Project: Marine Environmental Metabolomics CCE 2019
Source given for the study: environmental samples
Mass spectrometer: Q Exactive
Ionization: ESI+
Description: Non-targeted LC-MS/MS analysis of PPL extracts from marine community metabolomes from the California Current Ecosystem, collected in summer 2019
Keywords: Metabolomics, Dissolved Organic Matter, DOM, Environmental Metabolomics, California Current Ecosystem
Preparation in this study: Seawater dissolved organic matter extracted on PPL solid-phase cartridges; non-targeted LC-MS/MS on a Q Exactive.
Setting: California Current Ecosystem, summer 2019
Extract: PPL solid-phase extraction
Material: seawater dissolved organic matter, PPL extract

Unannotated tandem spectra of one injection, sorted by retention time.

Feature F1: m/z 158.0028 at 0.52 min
# large (10-100%)
125.003 / 106.992 / 97.008 / 78.998
# small (0-10%)
158.003

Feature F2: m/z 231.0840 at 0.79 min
# large (10-100%)
231.084
# small (0-10%)
86.097 / 146.080 / 83.050 / 215.990 / 167.032 / 132.065 / 100.933 / 176.888

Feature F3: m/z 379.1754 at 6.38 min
# large (10-100%)
379.176 / 361.165 / 315.160 / 255.139 / 343.154 / 301.144 / 269.154 / 333.170 / 283.134 / 362.164 / 273.149 / 119.086 / 157.101 / 297.149 / 109.065 / 241.122 / 344.157 / 93.070

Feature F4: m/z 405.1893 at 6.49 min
# large (10-100%)
405.189 / 387.184 / 341.175
# small (0-10%)
109.065 / 157.101 / 105.070 / 359.189 / 93.070 / 369.170 / 145.101 / 95.050 / 161.096 / 267.138 / 147.080 / 159.081 / 135.080 / 133.102 / 131.086

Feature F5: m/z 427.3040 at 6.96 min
# large (10-100%)
427.305 / 392.178
# small (0-10%)
374.168 / 410.195 / 95.086 / 95.050 / 133.102 / 105.071 / 109.065 / 189.092 / 346.173 / 81.070 / 107.086 / 135.081 / 147.081 / 177.091 / 314.148 / 173.097

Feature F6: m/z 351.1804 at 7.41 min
# large (10-100%)
351.179 / 333.170 / 273.149 / 287.165 / 315.161 / 107.086 / 157.101 / 259.133 / 119.086 / 305.175 / 334.173 / 171.117 / 145.101 / 133.101 / 109.065 / 231.138 / 185.133 / 249.111

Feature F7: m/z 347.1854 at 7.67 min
# large (10-100%)
347.185 / 329.175 / 283.170 / 93.070 / 269.153 / 311.164 / 301.181 / 105.070 / 199.112 / 157.101 / 329.138 / 107.086 / 119.086 / 171.117 / 81.070 / 147.081 / 227.107 / 131.086

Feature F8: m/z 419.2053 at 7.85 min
# large (10-100%)
105.070 / 109.065 / 401.197 / 95.050 / 119.086 / 107.086 / 149.096 / 133.101 / 123.081 / 135.081 / 95.086 / 93.070 / 145.101 / 81.071 / 121.102 / 161.096 / 191.107 / 121.065

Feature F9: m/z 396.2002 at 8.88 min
# large (10-100%)
396.199 / 361.202 / 360.327 / 119.086 / 91.055 / 379.215 / 93.070 / 95.050 / 343.191 / 147.080 / 133.101 / 249.146 / 81.071 / 329.175 / 131.085 / 105.070 / 347.186 / 79.055

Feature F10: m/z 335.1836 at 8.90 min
# large (10-100%)
335.183 / 317.175 / 257.154 / 119.086 / 303.159
# small (0-10%)
107.086 / 243.138 / 285.149 / 105.070 / 289.180 / 171.117 / 145.101 / 159.117 / 187.112 / 261.149 / 133.101 / 157.101 / 271.171

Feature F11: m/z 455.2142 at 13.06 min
# large (10-100%)
437.204 / 455.215 / 124.938 / 90.977 / 142.948
# small (0-10%)
340.294 / 216.985 / 98.985 / 414.268 / 234.997 / 450.138 / 344.798 / 155.011 / 158.964
